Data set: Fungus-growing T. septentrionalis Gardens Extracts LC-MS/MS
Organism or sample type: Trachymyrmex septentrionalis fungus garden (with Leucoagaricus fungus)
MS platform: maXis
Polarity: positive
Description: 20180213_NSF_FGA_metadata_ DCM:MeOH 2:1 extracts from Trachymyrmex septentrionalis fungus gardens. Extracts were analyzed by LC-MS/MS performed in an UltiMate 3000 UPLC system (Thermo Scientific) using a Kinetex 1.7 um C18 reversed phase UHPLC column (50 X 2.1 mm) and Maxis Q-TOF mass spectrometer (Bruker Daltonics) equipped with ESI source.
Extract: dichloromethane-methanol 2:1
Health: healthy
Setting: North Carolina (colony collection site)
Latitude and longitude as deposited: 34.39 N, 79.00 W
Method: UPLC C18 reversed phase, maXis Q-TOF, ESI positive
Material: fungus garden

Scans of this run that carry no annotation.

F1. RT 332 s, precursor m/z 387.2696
387.2704 100
341.1270 7
331.2012 5
331.0456 4
324.8324 7
323.9634 6
265.1609 6
262.9780 5
172.9399 3
154.9298 25
131.0879 9
130.9894 6
98.9817 9

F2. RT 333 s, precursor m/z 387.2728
387.2678 100
345.1489 8
325.9145 7
313.1428 9
285.1725 14
282.2759 11
219.0039 10
191.1757 5
191.1417 18
172.9390 9
154.9276 7
151.9777 8
149.0554 8
136.9163 9

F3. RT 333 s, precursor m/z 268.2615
268.2629 100
224.1230 4
217.9925 6
212.2065 5
211.2009 12
171.0004 6
152.1127 8
140.0737 4
111.1176 5
111.0388 4
110.9896 4
109.0600 5
95.0828 7

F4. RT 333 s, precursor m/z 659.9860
635.2636 5
622.9701 7
603.2971 5
602.2794 7
602.0350 9
562.2563 6
520.3045 4
353.1482 5
330.3147 19
329.3148 40
316.9384 5
307.9608 5
292.8850 6
274.8724 7
269.3185 5
269.2654 65
268.2617 100
216.8716 6
206.1526 5
131.0669 6
117.0889 7
97.0650 5

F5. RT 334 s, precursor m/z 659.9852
642.0149 7
641.9166 4
625.3643 6
603.2979 6
602.0304 13
559.9557 5
453.9241 5
422.2570 6
409.0165 5
366.9412 6
350.9123 5
329.3109 23
313.2740 4
280.1549 5
269.2637 15
268.3034 6
268.2610 100
234.1458 5
229.0084 5
175.1484 6
167.9888 6
149.0941 4

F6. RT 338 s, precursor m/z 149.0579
149.0598 10
106.0356 18
105.0314 100

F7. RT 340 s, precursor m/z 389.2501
389.2488 100
387.2847 9
387.1129 7
386.1817 7
301.1334 8
286.1722 7
271.9269 5
267.0480 11
228.9354 9
160.9928 12
131.0844 6

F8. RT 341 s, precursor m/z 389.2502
389.2537 100
331.9651 10
331.1505 10
305.1069 15
296.1135 13
294.1207 11
291.8069 14
272.9128 10
253.9196 14
220.0847 10
209.0830 9
202.0905 9
186.0683 7
177.0064 20
160.9904 15
149.0208 4
148.1209 10
120.9749 8

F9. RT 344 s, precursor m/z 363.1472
363.1478 18
359.2545 11
354.1596 28
353.1585 60
341.2328 17
337.3751 5
337.1507 9
336.8326 6
336.1528 17
335.1476 100
335.0869 12
318.1439 19
317.1378 31
307.1958 11
301.1570 12
263.1360 12
239.0541 9
231.1342 9
177.0887 9
163.0761 9
136.9163 14
114.0865 15

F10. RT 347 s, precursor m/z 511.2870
511.2856 100
509.2080 5
496.1685 6
491.1799 9
476.7195 5
449.7934 9
428.9401 7
427.3307 6
359.2177 4
305.1290 8
285.1367 8
282.8869 8
246.8671 6
214.8377 9
210.8486 10
158.9998 9
110.9756 8

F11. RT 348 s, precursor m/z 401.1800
338.1532 13
337.1454 30
319.1124 28
315.1441 16
296.9348 13
275.1880 17
254.9303 15
210.8845 22
208.9623 15
190.9512 97
173.9420 13
172.9382 58
167.0922 15
165.0822 23
163.9980 15
156.9296 16
155.9272 13
154.9307 83
138.9187 13
136.9200 100
123.0809 18
115.9618 20

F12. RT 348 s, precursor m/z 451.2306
451.2303 100
408.1653 7
369.2083 7
355.2530 7
355.1042 6
354.2521 18
353.2449 84
347.7979 9
301.2313 8
297.2016 8
286.9864 11
286.8280 10
240.2045 6
239.2348 10
225.0963 12
202.0262 7
192.1435 9
191.1434 10
172.9413 10
150.0481 8
106.0644 7
100.1204 11

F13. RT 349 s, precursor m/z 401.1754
393.9737 11
357.1530 10
355.1383 23
337.1272 18
319.1211 21
292.9334 12
287.1794 12
275.1917 18
265.9651 11
257.1823 22
235.9736 10
230.1386 16
198.9897 17
192.8755 22
190.9515 55
172.9404 19
165.0831 41
154.9336 100
147.0928 16
136.9179 80
115.9626 22
113.9581 11

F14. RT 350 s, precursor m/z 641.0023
639.3036 58
622.0475 16
603.0258 19
602.9583 17
602.0229 100
582.0309 23
540.0270 18
507.2783 28
493.4216 20
413.2688 21
385.0955 26
362.2196 16
337.1128 25
329.9918 34
328.9897 22
317.1425 22
313.2794 15
291.1357 22
279.2253 17
253.2328 28
177.1056 17
133.0859 29

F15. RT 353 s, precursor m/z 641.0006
641.0037 21
619.9549 28
603.0181 12
602.0757 19
602.0258 100
601.9431 12
562.2199 11
560.8898 11
511.1230 11
477.9806 22
477.5308 15
469.1332 12
436.8118 11
428.9978 14
404.1646 16
357.1484 11
342.1572 14
326.7651 13
238.0049 13
196.0711 14
177.1141 17
170.0666 11

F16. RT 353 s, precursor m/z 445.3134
445.3125 100
443.2449 8
420.1722 10
403.0105 8
401.2608 6
369.1712 6
363.1949 5
359.2377 8
355.1811 13
348.9051 8
347.9908 6
342.2355 7
331.9612 13
331.2204 14
198.0402 7
173.0953 18
135.0792 8
131.0300 10
128.0417 6
123.1126 9

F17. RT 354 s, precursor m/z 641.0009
620.0022 21
603.0468 21
602.0339 100
559.0219 14
543.0134 20
540.0099 16
480.2406 21
479.2548 19
475.9727 15
457.9607 18
394.2008 22
388.9615 21
388.8673 23
361.0485 22
339.2134 21
315.7794 14
307.0959 21
296.1037 18
216.9369 15
206.9374 17
197.0179 17
117.9629 19

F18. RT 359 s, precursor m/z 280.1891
280.1871 58
264.1976 3
252.1524 3
226.1386 5
225.1322 25
224.9237 4
224.1255 100
222.9730 2
213.0455 4
197.0799 3
195.0815 8
165.0861 3
164.1010 4
163.0218 7
152.1073 14
150.0876 3
150.0079 4
147.0755 3
136.1087 4
117.8366 3
109.0982 4

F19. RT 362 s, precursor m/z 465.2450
465.2484 100
395.2082 8
381.1116 7
369.3167 6
347.1896 13
307.0870 6
305.1331 9
300.9614 11
282.0336 10
281.1519 11
279.8745 9
272.0473 15
241.9137 8
230.0492 13
196.8514 6

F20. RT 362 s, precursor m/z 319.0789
313.9486 11
306.1405 8
277.2116 7
272.1844 9
271.2088 10
232.0332 8
194.0949 5
191.0109 7
156.0629 16
155.0606 100
145.0626 14
140.0329 12
128.0575 9
127.0489 17

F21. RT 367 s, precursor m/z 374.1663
355.9578 16
351.1494 11
334.7659 6
333.1383 23
307.9588 16
300.9805 13
291.9938 8
289.2127 13
289.1929 13
269.1734 13
247.9347 12
224.9970 11
213.0044 18
201.1277 15
182.1143 18
172.9404 21
161.1167 16
154.9318 43
136.9878 21
136.9190 100
136.0930 15
114.0651 6

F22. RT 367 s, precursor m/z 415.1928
369.1614 15
351.1432 20
346.8725 7
333.1337 7
298.1993 7
289.1998 7
271.1900 10
259.1359 6
231.0744 7
214.8880 9
190.9521 15
182.9929 9
181.1147 10
174.9339 8
172.9419 45
166.0909 10
165.0847 100
154.9320 63
141.9571 7
138.9228 8
136.9212 62
136.8935 7

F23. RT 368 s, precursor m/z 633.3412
631.2936 16
586.0363 10
566.7685 14
511.2161 15
449.0031 10
439.1707 12
411.1571 11
393.0665 9
391.1207 10
340.1606 16
339.1542 100
339.0805 8
314.8672 11
313.2010 10
295.1952 10
275.1749 17
265.8451 11
239.0752 15
212.8397 9
173.1284 25
134.9980 12
125.0570 12

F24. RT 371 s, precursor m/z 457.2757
457.2777 100
387.1808 5
381.1594 7
371.1746 5
369.1708 10
369.1552 10
340.1569 4
336.8597 4
333.1381 8
301.2039 3
295.0549 5
286.2016 5
277.0723 5
267.1337 4
253.1765 4
246.1318 4
172.9437 6
154.9286 4
154.9138 4
138.9103 5
136.9199 22
136.9052 8

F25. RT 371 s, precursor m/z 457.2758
457.2764 100
410.1049 3
387.1727 4
386.8779 5
381.1481 5
363.1559 4
351.1322 5
307.1447 6
304.8326 6
297.1713 5
294.8041 8
277.1841 6
272.2038 9
240.7797 4
189.0421 4
183.0802 6
176.0104 9
172.9396 11
154.9336 9
142.9463 5
136.9202 19
123.1141 6

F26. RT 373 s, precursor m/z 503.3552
503.3622 100
445.7935 7
436.9697 5
407.1917 5
380.1574 9
351.9819 9
351.1945 3
349.0580 7
275.1100 6
273.9554 7
272.9571 6
259.1140 12
239.1366 4
220.9625 7
214.9189 8
136.9295 7
120.0852 7

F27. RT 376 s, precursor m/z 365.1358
365.1304 100
330.9318 2
327.1978 1
317.1974 4
311.0799 3
304.8858 2
293.9424 4
284.2891 8
279.1014 4
248.8693 4
245.1333 3
244.0934 3
243.1008 11
242.0885 3
198.0182 5
188.9464 3
181.1171 3
164.1131 3
162.9463 3
156.9959 3
105.0342 9

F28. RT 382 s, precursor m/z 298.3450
298.3431 100
268.2592 4
266.9972 8
252.1434 7
236.9698 8
231.1194 4
225.0395 7
216.8871 6
214.9087 5
197.0918 5
187.2249 13
186.2225 14
166.0608 10
165.9759 39
158.1909 8
125.0943 10

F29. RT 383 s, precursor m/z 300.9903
300.9885 59
299.3503 5
298.3495 12
269.0155 3
268.0114 3
240.2371 4
190.0839 3
186.2206 5
171.1124 2
168.9808 3
167.9762 7
167.0088 2
166.9823 11
166.9564 2
165.9755 100
165.9388 4
140.9616 2
120.0436 3
108.0000 2
103.0536 2

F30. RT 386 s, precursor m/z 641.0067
638.3146 53
602.0245 72
545.4541 79
520.1501 72
497.2607 52
483.8030 65
480.1165 92
455.9886 53
455.1116 61
444.1678 51
422.1906 62
365.1347 57
360.0106 98
349.1863 55
330.7688 54
289.1560 96
272.8658 57
255.2275 100
255.2067 55
243.1092 55
227.2000 57
186.1378 60

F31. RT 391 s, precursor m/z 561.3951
561.3931 100
544.1379 9
501.2432 16
476.2560 14
449.2526 11
446.8653 9
446.8055 6
397.2065 10
381.1150 10
371.2489 6
308.1852 17
282.1139 9
277.0602 11
273.9861 11
259.2262 11
247.2029 13
228.0815 7
212.1063 13
182.0114 10
158.1244 19
149.0615 12

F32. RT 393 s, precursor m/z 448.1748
411.2771 9
406.1892 16
405.1932 27
404.1844 100
383.2187 10
376.1207 10
357.8962 9
353.7876 8
341.1237 9
318.1565 9
285.1835 15
249.1227 8
232.0394 19
231.0992 8
227.0644 8
211.9366 8
180.0652 10
172.1013 10
157.0827 11
131.0848 9
113.9623 17
104.9805 10

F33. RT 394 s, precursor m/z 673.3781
673.3828 27
634.2478 11
563.0159 11
481.2007 13
445.2425 14
439.2512 11
404.1819 14
401.2177 32
345.1516 20
339.6974 17
339.1766 20
332.1323 12
274.1506 14
255.1576 29
229.1449 31
217.1085 52
211.1393 18
173.0791 100
155.0704 54
129.0523 40
111.0425 32
97.0983 13

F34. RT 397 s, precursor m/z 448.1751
448.1724 98
405.1902 28
404.1835 100
384.1055 11
382.2035 5
349.1708 6
280.1350 7
269.1625 5
255.0831 6
232.0336 7
219.1282 16
218.1307 30
195.1338 7
189.0877 6
179.0273 7
175.1288 7
173.1329 20
162.0649 10
155.0143 6
145.0130 7
133.1027 6
122.0358 5

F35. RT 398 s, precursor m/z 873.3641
450.1790 6
449.1786 21
448.1745 100
405.1817 4
404.1856 19

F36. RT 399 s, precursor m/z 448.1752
448.1746 100
406.1852 7
405.1859 17
404.1816 55
327.2192 6
300.0482 19
255.2117 5
232.0365 18
209.1028 5
200.1134 5
199.1522 6
191.1447 6
185.1261 8
174.1334 15
173.1672 5
173.1300 34
170.0661 5
167.9920 13
155.0130 7
143.0870 7
131.0821 10
107.0802 6

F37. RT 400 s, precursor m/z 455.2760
455.2712 100
430.2147 4
402.1641 8
399.7785 3
397.1965 5
393.1891 8
375.1839 11
357.1711 10
352.6613 4
348.1420 5
339.1579 18
324.3185 5
306.9408 5
295.1891 6
264.1632 7
229.1444 7
228.0712 6
180.9924 8
173.1302 13
167.9903 3
141.0944 7
117.0927 5

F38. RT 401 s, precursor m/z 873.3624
790.2501 3
549.4792 4
535.2200 4
489.1875 4
472.2716 5
471.2410 4
451.2308 5
451.1534 4
450.1866 5
449.1797 33
448.1747 100
446.0072 3
444.6949 4
427.2056 4
404.1880 14
357.1766 5
341.1666 4
210.1342 4
198.8631 4
191.0489 4
163.1089 4
124.1196 4

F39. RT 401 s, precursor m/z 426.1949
393.2455 14
383.2117 12
382.1943 10
369.2603 11
357.1732 13
297.1973 9
296.1223 13
272.0552 25
236.1267 10
221.1244 14
216.8841 10
215.0508 10
192.1324 11
191.0854 15
181.1264 10
181.0348 11
155.0134 100
151.0766 9
142.9367 10
119.0592 27
111.0763 15
100.0372 11

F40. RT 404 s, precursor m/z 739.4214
739.4230 100
737.4819 5
693.9416 4
683.4050 4
680.3077 4
578.9578 4
557.1635 4
501.2649 6
497.2818 5
427.2786 4
404.1872 4
338.2954 5
333.1868 4
331.1945 8
331.1607 4
325.0305 8
323.2596 5
311.2450 4
284.1768 7
283.2597 12
247.1293 4
124.0767 7

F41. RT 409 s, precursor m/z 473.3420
473.3437 100
471.2371 42
409.1855 30
401.1194 11
392.1744 10
331.2093 17
329.2329 23
311.1993 10
304.0884 14
303.2276 11
297.2096 16
262.1444 15
244.8792 13
243.1801 16
197.9197 11
195.1150 10
155.0181 17
129.0502 10
121.0694 12
117.0881 24
107.0840 15
97.0672 23

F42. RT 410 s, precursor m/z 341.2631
341.2606 59
326.2138 3
325.2171 18
297.2143 3
289.2254 5
265.1550 4
257.2538 5
255.0094 4
208.9333 4
193.2445 2
193.1472 6
192.1412 11
191.1405 100
191.0967 4
175.1085 4
146.0702 2
136.0826 4
132.0421 12
123.1178 6
103.0092 5

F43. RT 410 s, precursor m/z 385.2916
385.2913 100
383.2400 3
381.2163 2
370.1185 3
342.1732 2
341.1203 2
332.9340 4
325.3250 8
324.9833 1
324.3224 21
279.0903 3
221.0804 3
207.0957 5
201.0891 4
190.0997 3
189.0839 3
186.0514 3
182.1186 2
180.0664 1
171.9853 3
163.1446 2
134.9330 1

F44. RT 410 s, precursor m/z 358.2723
325.3300 4
315.2385 4
297.2413 6
290.0700 2
272.8784 8
252.2299 5
235.0183 6
228.0356 5
213.2167 3
201.1075 6
199.1013 16
192.1471 17
191.1430 100
154.9266 7
135.0772 7
129.0749 7
105.0293 8

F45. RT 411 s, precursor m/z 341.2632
341.2632 100
325.2183 37
290.1646 10
272.0623 10
239.8240 15
221.0364 8
213.8534 13
191.1374 57
189.1232 13
171.1140 14
167.9890 15
135.0808 19

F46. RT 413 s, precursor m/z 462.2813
462.2813 100
387.2668 10
383.3080 12
378.1688 12
368.2344 12
351.1540 18
350.1564 17
348.0019 16
338.0060 13
290.1367 16
284.7728 13
234.1183 11
230.1743 16
227.1399 14
216.0957 19
208.1192 11
207.0718 24
203.0579 13
196.1202 12
191.1372 15
181.1222 26
130.0317 13

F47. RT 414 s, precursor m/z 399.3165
397.2870 38
397.1841 30
359.1888 43
357.1316 51
346.2014 61
325.1896 83
321.9399 49
296.1923 55
212.0901 72
205.0387 81
191.1371 33
157.0089 57
145.0112 54
142.9344 100
133.9688 46
121.0992 76
117.9533 48

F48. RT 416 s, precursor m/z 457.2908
457.2914 100
419.2142 9
399.2848 8
397.1873 10
371.2370 9
369.1368 9
341.1741 5
318.1739 12
281.1655 10
279.1688 11
208.1251 14
205.0413 10
182.0513 11
179.0996 8
152.0228 11
142.9373 6
134.0902 9
116.0496 13
107.0461 8

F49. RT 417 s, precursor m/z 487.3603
487.3601 100
485.3177 4
429.9796 3
429.3295 7
371.4518 7
367.2901 5
325.0370 4
313.1974 8
311.2614 7
285.2449 8
269.1605 4
231.0962 12
206.9964 9
171.1144 11
112.8952 11

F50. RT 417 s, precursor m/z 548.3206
548.3149 100
494.0424 14
489.2970 20
428.2806 12
376.1691 16
375.1649 17
359.1814 11
314.1876 12
294.1966 14
294.1676 14
260.1642 12
236.1552 14
234.1447 32
207.9856 14
207.0359 13
197.1141 12
192.1706 13
188.1373 14
177.1433 13
167.9876 17
135.0731 11
121.1014 12

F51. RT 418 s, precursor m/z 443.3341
443.3347 100
441.2294 22
437.1939 4
435.1705 7
404.1885 7
398.1674 3
362.7741 4
358.1772 7
343.2234 4
336.1922 4
269.0387 5
227.1581 5
217.1015 4
200.0019 4
195.0744 5
195.0486 4
181.0061 6
173.1004 4
164.0141 5
141.0096 4
106.0720 6

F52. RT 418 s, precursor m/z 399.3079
399.3059 100
397.2551 7
397.1924 4
381.1925 4
379.3183 5
360.1935 7
357.1466 7
353.2359 9
329.2445 4
321.2159 4
319.9812 7
316.8606 3
303.0841 6
286.9721 7
265.9338 5
251.9880 5
247.9282 7
228.9753 6
219.0975 7
125.1355 7
117.9589 15
115.9591 5

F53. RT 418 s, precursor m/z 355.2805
355.2821 100
353.2451 6
336.1476 11
301.0499 8
296.2902 7
266.0707 23
201.0040 14
197.8860 10
194.1214 11
189.1240 15
179.0144 11
167.9906 8
147.1121 5
147.0791 12
127.0585 8

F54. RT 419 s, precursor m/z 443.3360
443.3325 100
441.2248 7
374.9923 5
339.1320 6
309.2729 4
196.8569 5
192.1117 8
181.1263 4
162.1218 6
145.0961 6
143.9341 6
125.0628 4
121.0683 6

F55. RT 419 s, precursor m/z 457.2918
457.2913 100
399.2412 8
398.2407 8
359.1848 6
356.7917 6
350.9790 7
345.1648 8
317.2008 6
249.1872 7
238.9893 9
235.8559 6
228.0930 6
226.1444 11
225.1476 5
190.1219 15
181.1198 11
167.9895 5
163.0937 10
147.1138 10
138.1380 7
120.0880 5
119.0843 10

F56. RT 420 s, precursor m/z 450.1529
450.1465 10
447.2593 6
394.0864 8
371.1542 7
356.0967 5
323.2183 7
316.0801 11
300.0545 6
283.2924 5
283.1657 13
244.0843 6
228.1352 7
209.0896 7
207.0166 6
187.1447 7
167.9898 5
159.0771 6
147.0724 6
136.0806 22
135.0773 100
119.0926 7
107.0391 11

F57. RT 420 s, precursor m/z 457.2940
457.2891 100
415.2443 6
413.2716 8
395.3566 6
387.1639 8
341.2213 10
319.1944 6
303.1502 7
295.1785 8
283.0033 9
251.1182 7
239.1000 7
225.1205 9
208.1283 4
191.1064 8
190.1181 12
181.1372 9
162.1238 20
148.1031 7
105.0686 12

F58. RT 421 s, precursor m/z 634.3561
634.3587 100
631.4066 36
593.2811 19
574.3382 26
507.6172 21
470.1775 17
456.7138 17
455.6598 23
443.1742 21
427.7347 24
402.1291 19
310.2694 16
279.1373 16
278.1714 21
235.1940 17
233.1417 16
232.1642 20
213.1195 18
206.1236 18
205.1224 19
177.1059 18
174.0950 18

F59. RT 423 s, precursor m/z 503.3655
443.2075 21
439.2005 12
401.1753 12
393.2173 14
377.2679 11
257.1226 14
233.1762 23
223.1253 16
197.9641 12
189.1085 13
175.1390 18
171.0998 32
157.1176 16
148.0831 13
143.1033 15
141.0664 13
133.0983 100
125.1015 12
117.0905 12
108.0900 16
105.0433 12
103.0380 11

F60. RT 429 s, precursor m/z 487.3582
487.3612 100
485.4710 3
485.2639 22
485.1119 19
447.2482 6
411.2810 7
405.3508 6
371.2601 5
352.2079 5
343.1827 5
316.1558 6
242.1092 5
234.9815 8
195.0978 7
181.1292 8
177.1049 6
167.1047 8
153.0652 6
142.9356 10

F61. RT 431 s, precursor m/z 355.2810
355.2820 100
353.2339 6
352.2557 6
325.2525 8
314.2836 6
296.2930 5
295.2822 6
265.2247 5
256.0597 10
222.2415 9
197.2332 3
121.0813 8
119.0784 7
113.0751 9
99.0567 7

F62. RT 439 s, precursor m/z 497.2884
497.2817 100
495.2902 17
494.2759 6
479.3425 6
453.2495 6
435.2596 7
433.1309 4
383.1521 6
368.2066 6
331.2140 10
324.1501 9
323.1432 5
245.1442 6
238.1362 7
234.0874 6
231.1125 6
211.0938 6
194.1133 6
186.0837 8
185.0750 9
184.9857 4
175.1094 8

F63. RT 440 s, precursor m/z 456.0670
290.0844 23
289.0809 100
272.0577 13
257.1132 10
255.0915 21
255.0662 7
227.0613 10
208.9961 8
208.0076 8
207.0023 92
191.9892 11
188.0659 6
182.0058 13
181.0003 25
179.9946 36
177.9822 7
160.0961 7
159.0896 6
157.1127 10
148.0188 40
140.0578 7
136.0291 8
